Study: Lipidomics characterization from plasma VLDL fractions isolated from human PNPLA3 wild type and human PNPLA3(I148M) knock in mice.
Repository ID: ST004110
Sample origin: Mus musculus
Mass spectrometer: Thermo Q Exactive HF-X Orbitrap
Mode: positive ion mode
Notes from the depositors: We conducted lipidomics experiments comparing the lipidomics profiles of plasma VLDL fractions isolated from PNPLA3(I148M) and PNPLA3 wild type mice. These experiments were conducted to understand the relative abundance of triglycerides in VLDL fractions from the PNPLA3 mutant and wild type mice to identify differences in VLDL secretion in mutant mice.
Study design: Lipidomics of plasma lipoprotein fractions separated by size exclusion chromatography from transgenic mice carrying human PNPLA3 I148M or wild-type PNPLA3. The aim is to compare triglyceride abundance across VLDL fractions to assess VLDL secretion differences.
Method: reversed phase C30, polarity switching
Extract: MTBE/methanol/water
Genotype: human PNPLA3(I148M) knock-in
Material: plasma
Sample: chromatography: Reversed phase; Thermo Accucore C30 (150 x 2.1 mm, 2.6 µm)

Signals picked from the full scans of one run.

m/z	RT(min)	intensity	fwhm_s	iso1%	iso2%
741.631	21.76	5.1e5	4	-	-
213.160	21.76	4.8e5	40	-	-
203.139	21.76	4.5e5	23	-	-
533.541	21.76	4.2e5	7	-	-
895.808	21.76	4.2e5	4	49	-
338.217	21.76	4.1e5	10	-	-
300.202	21.76	3.9e5	27	-	-
213.098	21.76	3.7e5	21	-	-
261.257	21.76	3.7e5	7	-	-
241.129	21.76	3.4e5	39	-	-
392.288	21.76	3.4e5	5	-	-
294.155	21.76	3.2e5	17	-	-
723.513	21.76	3.0e5	8	-	-
477.478	21.76	2.8e5	12	-	-
210.160	21.76	2.8e5	39	-	-
205.195	21.76	2.6e5	5	-	-
313.288	21.76	2.5e5	4	-	-
207.211	21.76	2.3e5	4	-	-
226.099	21.76	2.2e5	14	-	-
689.692	21.76	2.2e5	37	-	-
432.238	21.76	2.1e5	30	-	-
367.325	21.78	6.9e5	174	-	-
332.149	21.78	3.4e5	11	-	-
935.828	21.78	3.1e5	4	-	-
219.145	21.78	2.7e5	42	-	-
309.130	21.78	2.4e5	39	-	-
981.861	21.78	2.2e5	9	-	-
249.171	21.78	2.1e5	35	-	-
829.724	21.78	1.9e5	4	-	-
306.300	21.78	1.8e5	5	-	-
954.848	21.79	7.6e5	9	92	55
336.311	21.79	6.4e5	52	-	-
243.109	21.79	5.3e5	195	-	-
353.155	21.79	3.1e5	41	-	-
934.822	21.79	3.0e5	4	-	-
210.098	21.79	2.6e5	5	-	-
717.723	21.79	2.6e5	10	-	-
309.153	21.79	2.5e5	13	-	-
791.690	21.79	2.3e5	9	-	-
255.085	21.79	2.3e5	11	-	-
438.335	21.79	1.6e5	9	-	-
454.374	21.81	9.8e5	526	-	-
409.255	21.81	4.4e5	28	-	-
546.285	21.81	4.3e5	29	-	-
248.135	21.81	3.3e5	33	-	-
425.366	21.81	3.2e5	78	-	-
259.140	21.81	3.1e5	156	-	-
246.120	21.81	2.7e5	10	-	-
213.087	21.81	2.6e5	40	-	-
571.461	21.81	2.1e5	29	-	-
243.156	21.81	2.1e5	9	-	-
1071.939	21.81	2.1e5	8	-	-
249.156	21.81	2.0e5	31	-	-
294.939	21.81	1.9e5	12	-	-
446.342	21.81	1.9e5	8	-	-
239.080	21.81	1.9e5	9	-	-
271.176	21.81	1.8e5	7	-	-
341.111	21.81	1.7e5	8	-	-
773.689	21.82	8.8e5	130	-	-
884.806	21.82	3.9e5	11	-	-
272.970	21.82	2.8e5	16	-	-
390.298	21.82	2.3e5	12	-	-
278.160	21.82	2.3e5	4	-	-
266.173	21.82	2.1e5	7	-	-
443.334	21.82	1.9e5	6	-	-
680.579	21.82	1.9e5	6	-	-
388.254	21.82	1.9e5	9	-	-
466.377	21.82	1.6e5	11	-	-
277.202	21.82	1.5e5	7	-	-
285.131	21.83	7.2e5	10	-	-
916.834	21.83	7.1e5	11	71	-
232.112	21.83	4.0e5	163	-	-
376.319	21.83	3.9e5	8	-	-
350.267	21.83	3.4e5	8	-	-
227.100	21.83	2.9e5	10	-	-
214.130	21.83	2.8e5	14	-	-
207.085	21.83	2.8e5	8	-	-
213.110	21.83	2.7e5	8	-	-
283.225	21.83	2.6e5	8	-	-
283.080	21.83	2.4e5	39	-	-
940.833	21.83	2.4e5	11	-	-
658.511	21.83	2.2e5	11	-	-
770.691	21.83	2.1e5	7	-	-
1004.862	21.83	2.1e5	4	-	-
415.303	21.83	2.0e5	4	-	-
1079.947	21.83	2.0e5	6	-	-
739.574	21.83	1.8e5	5	-	-
1005.859	21.85	9.0e5	10	-	-
371.277	21.85	6.0e5	8	-	-
310.235	21.85	4.1e5	9	-	-
392.314	21.85	3.3e5	42	-	-
399.309	21.85	3.1e5	7	-	-
1007.865	21.85	2.8e5	6	-	-
785.690	21.85	2.4e5	7	-	-
365.136	21.85	2.2e5	6	-	-
1053.929	21.85	1.7e5	5	-	-
263.081	21.85	1.6e5	6	-	-
775.696	21.85	1.6e5	5	-	-
725.688	21.85	1.6e5	6	-	-
408.309	21.87	9.5e5	9	30	-
227.114	21.87	8.3e5	183	-	-
250.178	21.87	7.5e5	10	-	-
362.151	21.87	4.4e5	418	-	-
413.266	21.87	3.8e5	7	-	-
858.792	21.87	3.7e5	5	-	-
337.104	21.87	3.3e5	8	-	-
215.079	21.87	3.1e5	9	-	-
272.155	21.87	2.6e5	7	-	-
685.436	21.87	2.0e5	5	-	-
301.162	21.87	1.7e5	13	-	-
432.280	21.87	1.7e5	5	-	-
308.243	21.87	1.6e5	6	-	-
669.559	21.88	3.7e5	4	-	-
374.303	21.88	3.5e5	8	-	-
679.576	21.88	3.3e5	6	-	-
517.257	21.88	3.1e5	9	-	-
406.329	21.88	3.0e5	8	-	-
299.110	21.88	2.5e5	8	-	-
942.848	21.88	2.5e5	7	-	-
341.266	21.88	2.3e5	7	-	-
542.427	21.88	1.8e5	10	-	-
659.602	21.88	1.7e5	6	-	-
766.719	21.88	1.7e5	5	-	-
708.610	21.89	8.4e5	8	35	-
395.368	21.89	7.8e5	5	27	-
355.282	21.89	5.6e5	8	-	-
733.589	21.89	2.9e5	3	-	-
397.383	21.89	2.7e5	3	-	-
367.336	21.89	2.7e5	4	-	-
914.817	21.89	2.7e5	4	-	-
746.659	21.89	2.6e5	10	-	-
215.125	21.89	2.5e5	7	-	-
243.182	21.89	2.1e5	10	-	-
335.978	21.89	2.0e5	8	-	-
341.157	21.89	1.7e5	7	-	-
978.849	21.91	4.2e5	7	80	-
265.091	21.91	3.2e5	14	-	-
723.513	21.94	3.2e5	5	-	-
377.326	21.95	8.1e5	311	-	-
306.272	21.95	6.0e5	35	-	-
271.227	21.95	4.5e5	22	-	-
354.337	21.95	4.4e5	7	-	-
261.242	21.95	4.2e5	17	-	-
219.086	21.95	3.9e5	5	-	-
711.548	21.97	7.6e5	10	56	-
218.198	21.98	6.4e5	7	-	-
483.409	21.98	5.4e5	51	-	-
231.211	21.98	4.8e5	4	-	-
301.488	21.98	3.9e5	6	-	-
556.443	21.98	3.8e5	11	-	-
438.228	21.98	3.7e5	11	-	-
666.659	22.00	8.8e5	42	-	-
207.211	22.00	7.8e5	6	-	-
235.242	22.00	7.7e5	6	-	-
241.195	22.00	6.9e5	6	-	-
498.400	22.00	5.5e5	267	-	-
686.658	22.00	5.3e5	8	-	-
329.246	22.00	5.0e5	10	-	-
333.188	22.00	4.4e5	217	-	-
249.258	22.00	4.4e5	5	-	-
285.257	22.01	8.8e5	7	-	-
369.092	22.01	6.5e5	5	-	-
411.351	22.01	6.5e5	128	-	-
274.274	22.01	5.9e5	16	-	-
713.655	22.01	5.5e5	10	-	-
703.687	22.01	5.0e5	7	-	-
227.212	22.01	5.0e5	84	-	-
307.249	22.01	3.6e5	10	-	-
393.320	22.02	7.2e5	9	-	-
954.849	22.02	6.3e5	7	62	-
270.243	22.02	5.4e5	25	-	-
437.361	22.02	5.0e5	19	-	-
209.154	22.02	4.9e5	5	-	-
398.386	22.04	7.1e5	4	-	-
681.484	22.04	6.6e5	10	-	-
290.269	22.04	5.1e5	64	-	-
380.337	22.05	9.2e5	353	-	-
932.856	22.05	7.9e5	12	-	-
282.279	22.05	7.4e5	44	-	-
332.149	22.05	5.5e5	3	-	-
278.269	22.05	5.1e5	3	-	-
231.093	22.05	4.6e5	11	-	-
678.619	22.05	4.6e5	4	-	-
419.315	22.05	4.4e5	4	-	-
339.051	22.05	4.1e5	19	-	-
243.145	22.05	3.8e5	16	-	-
384.347	22.05	3.5e5	12	-	-
336.311	22.07	7.0e5	14	-	-
452.395	22.07	6.7e5	637	-	-
381.352	22.07	4.2e5	5	-	-
338.217	22.07	3.6e5	8	-	-
286.238	22.07	3.3e5	17	-	-
266.196	22.07	2.1e5	15	-	-
667.663	22.07	2.0e5	13	-	-
222.171	22.07	2.0e5	15	-	-
886.823	22.08	5.6e5	4	58	-
268.102	22.08	2.7e5	17	-	-
340.332	22.08	1.8e5	12	-	-
432.280	22.08	1.7e5	13	-	-
975.871	22.10	6.5e5	5	78	-
